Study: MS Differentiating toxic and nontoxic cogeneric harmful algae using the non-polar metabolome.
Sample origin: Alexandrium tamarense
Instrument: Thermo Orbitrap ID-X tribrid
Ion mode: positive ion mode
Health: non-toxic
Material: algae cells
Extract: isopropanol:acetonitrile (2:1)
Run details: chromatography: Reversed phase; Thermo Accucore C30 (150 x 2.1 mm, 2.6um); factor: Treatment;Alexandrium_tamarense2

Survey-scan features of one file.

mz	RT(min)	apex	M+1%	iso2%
977.800	6.81	8.4e5	-	-
508.545	6.81	6.2e5	-	-
911.752	6.81	6.0e5	-	-
926.781	6.81	5.9e5	-	-
926.745	6.81	4.6e6	60	14
1232.964	6.81	9.6e5	93	-
1001.800	6.81	9.0e5	-	-
917.579	6.81	8.2e5	86	-
782.630	6.81	7.1e5	-	-
887.568	6.82	4.8e6	-	-
1170.818	6.82	2.7e6	71	37
1149.758	6.82	1.5e6	79	-
960.756	6.82	9.8e5	-	-
822.718	6.82	6.2e5	81	-
907.722	6.83	5.5e6	19	-
976.760	6.83	4.5e6	67	-
1064.849	6.83	2.5e6	71	26
955.700	6.83	1.9e6	65	-
1020.823	6.83	1.6e6	-	-
911.674	6.83	1.3e6	49	-
1006.807	6.83	1.3e6	51	-
1078.864	6.83	1.2e6	88	-
1034.838	6.83	1.1e6	70	34
834.717	6.83	1.0e6	-	-
889.575	6.83	9.3e5	-	-
1090.865	6.83	8.1e5	-	-
1000.796	6.83	7.9e5	-	-
738.625	6.83	6.9e5	-	-
979.700	6.83	5.8e5	-	-
619.527	6.84	2.1e6	32	-
1216.065	6.84	1.6e6	101	-
1211.110	6.84	1.5e6	66	-
1005.716	6.84	1.3e6	72	-
1070.838	6.84	1.1e6	99	-
860.732	6.84	1.0e6	-	-
887.716	6.84	6.9e5	-	-
912.708	6.85	5.1e6	71	24
537.572	6.85	4.3e6	35	-
889.632	6.85	3.8e6	65	24
764.640	6.85	3.1e6	43	62
624.677	6.85	2.6e6	31	-
640.588	6.85	2.1e6	42	-
834.682	6.85	1.8e6	46	-
1071.790	6.85	1.5e6	-	-
579.535	6.85	1.5e6	52	-
1021.792	6.85	1.4e6	-	-
940.739	6.85	1.4e6	72	-
638.692	6.85	1.2e6	49	-
904.755	6.85	1.1e6	-	-
796.645	6.85	1.1e6	-	-
976.796	6.85	9.6e5	-	-
1024.854	6.85	8.3e5	66	-
808.702	6.85	7.7e5	46	-
1486.170	6.85	6.2e5	-	-
1026.776	6.86	5.4e6	83	19
872.677	6.86	4.8e6	56	-
954.776	6.86	3.2e6	69	-
956.734	6.86	2.6e6	79	-
870.740	6.86	2.1e6	68	-
910.750	6.86	2.1e6	-	-
961.768	6.86	1.8e6	-	-
832.703	6.86	1.7e6	-	-
874.713	6.86	1.6e6	-	-
796.703	6.86	1.5e6	64	-
1070.787	6.86	1.4e6	-	-
860.698	6.86	1.1e6	68	-
770.687	6.86	9.5e5	-	-
708.614	6.86	7.8e5	-	-
1084.854	6.86	6.0e5	71	-
372.319	6.86	5.8e5	-	-
846.661	6.87	2.0e6	-	-
834.661	6.87	2.0e6	-	-
1801.334	6.87	1.8e6	137	106
1148.800	6.87	1.7e6	74	35
990.812	6.87	6.8e5	73	-
829.675	6.87	6.2e5	-	-
868.703	6.87	5.9e5	-	-
939.647	6.88	5.1e6	69	41
858.718	6.88	3.7e6	-	-
1851.350	6.88	3.1e6	140	70
990.755	6.88	2.0e6	66	-
1146.818	6.88	9.3e5	-	-
1308.914	6.88	8.7e5	63	-
758.630	6.88	7.6e5	-	-
903.748	6.89	2.8e6	30	-
946.692	6.89	1.8e6	67	-
1749.303	6.89	1.6e6	122	107
570.546	6.89	1.6e6	41	-
842.687	6.89	1.2e6	-	-
690.603	6.89	7.6e5	-	-
831.669	6.89	7.2e5	-	-
946.807	6.89	7.2e5	-	-
848.734	6.89	6.8e5	-	-
1029.794	6.89	6.4e5	-	-
759.633	6.89	6.1e5	-	-
816.672	6.89	6.1e5	-	-
876.729	6.90	5.5e6	48	14
1022.754	6.90	5.0e6	58	22
820.645	6.90	3.6e6	53	16
826.714	6.90	1.9e6	51	-
837.601	6.90	1.8e6	-	-
640.624	6.90	1.5e6	54	-
173.448	6.90	1.4e6	-	-
553.519	6.90	1.1e6	39	-
886.713	6.90	1.1e6	-	-
1178.866	6.90	9.1e5	106	-
890.744	6.90	7.9e5	-	-
572.561	6.90	7.3e5	-	-
907.700	6.90	7.1e5	-	-
654.639	6.90	6.4e5	-	-
957.711	6.90	5.8e5	-	-
916.739	6.91	5.3e6	59	-
838.604	6.91	1.7e6	-	-
770.630	6.91	1.1e6	-	-
920.792	6.91	9.4e5	-	-
989.721	6.91	8.5e5	65	-
855.669	6.91	8.3e5	-	-
1097.806	6.91	8.0e5	-	-
900.765	6.91	8.0e5	85	-
1096.802	6.91	7.2e5	-	-
1381.928	6.91	7.0e5	67	-
989.800	6.91	6.3e5	-	-
908.734	6.92	5.2e6	71	-
830.687	6.92	3.4e6	50	-
960.765	6.92	2.3e6	-	-
1010.781	6.92	2.2e6	93	35
952.796	6.92	1.8e6	63	35
808.645	6.92	1.4e6	73	-
890.687	6.92	1.4e6	69	-
978.776	6.92	1.4e6	-	-
928.739	6.92	7.8e5	90	-
966.812	6.92	7.7e5	97	-
902.744	6.92	3.6e6	-	-
1002.812	6.92	3.5e6	77	-
1016.828	6.92	2.2e6	62	-
937.689	6.92	1.6e6	93	-
978.812	6.92	1.0e6	77	-
750.559	6.92	7.3e5	-	-
818.687	6.92	6.3e5	54	-
1198.865	6.92	6.1e5	88	-
954.718	6.92	5.9e5	-	-
392.288	6.93	1.5e6	-	-
331.284	6.93	6.4e5	-	-
835.642	6.93	6.1e5	-	-
906.688	6.93	6.1e5	-	-
1178.917	6.94	3.7e6	80	29
970.786	6.94	3.3e6	-	-
915.648	6.94	1.5e6	66	-
931.700	6.94	1.1e6	-	-
1192.881	6.94	9.7e5	65	42
1116.880	6.94	6.3e5	96	-
898.692	6.95	4.5e6	61	20
980.770	6.95	3.9e6	88	24
834.718	6.95	3.3e6	60	-
994.786	6.95	2.9e6	70	-
860.734	6.95	2.8e6	61	-
744.593	6.95	2.0e6	44	-
914.724	6.95	1.6e6	-	-
1053.831	6.95	1.5e6	-	-
1052.828	6.95	1.4e6	-	-
1047.806	6.95	1.3e6	-	-
806.687	6.95	1.0e6	65	-
972.708	6.95	8.6e5	-	-
996.823	6.95	7.3e5	-	-
982.750	6.96	4.8e6	67	-
1044.802	6.96	4.0e6	69	-
872.677	6.96	3.9e6	63	-
794.687	6.96	2.0e6	38	-
768.672	6.96	1.3e6	57	-
810.719	6.96	1.1e6	-	-
973.711	6.96	9.3e5	-	-
837.658	6.96	9.2e5	-	-
972.792	6.96	8.9e5	-	-
1066.844	6.96	8.3e5	67	-
1804.354	6.96	6.7e5	55	-
1020.802	6.97	5.4e6	77	30
946.771	6.97	3.2e6	44	-
965.663	6.97	2.3e6	79	-
1008.765	6.97	1.7e6	65	-
905.684	6.97	8.7e5	-	-
796.645	6.97	7.7e5	73	-
626.608	6.98	5.4e6	49	9
839.616	6.98	3.9e6	59	-
941.663	6.98	3.2e6	64	-
964.739	6.98	2.7e6	75	9
878.745	6.98	1.5e6	75	-
1016.849	6.98	1.3e6	73	30
1002.775	6.98	1.3e6	82	-
962.781	6.98	1.2e6	-	-
1651.287	6.98	9.1e5	-	-
942.754	6.98	8.9e5	-	-
890.724	6.98	8.8e5	62	-
838.661	6.98	8.0e5	-	-
1777.335	6.98	8.0e5	127	68
1753.334	6.98	7.9e5	90	87
917.800	6.98	7.5e5	-	-
1880.385	6.98	7.4e5	-	-
1029.831	6.98	5.9e5	-	-
857.685	6.98	5.8e5	-	-
1313.048	6.98	5.8e5	68	-
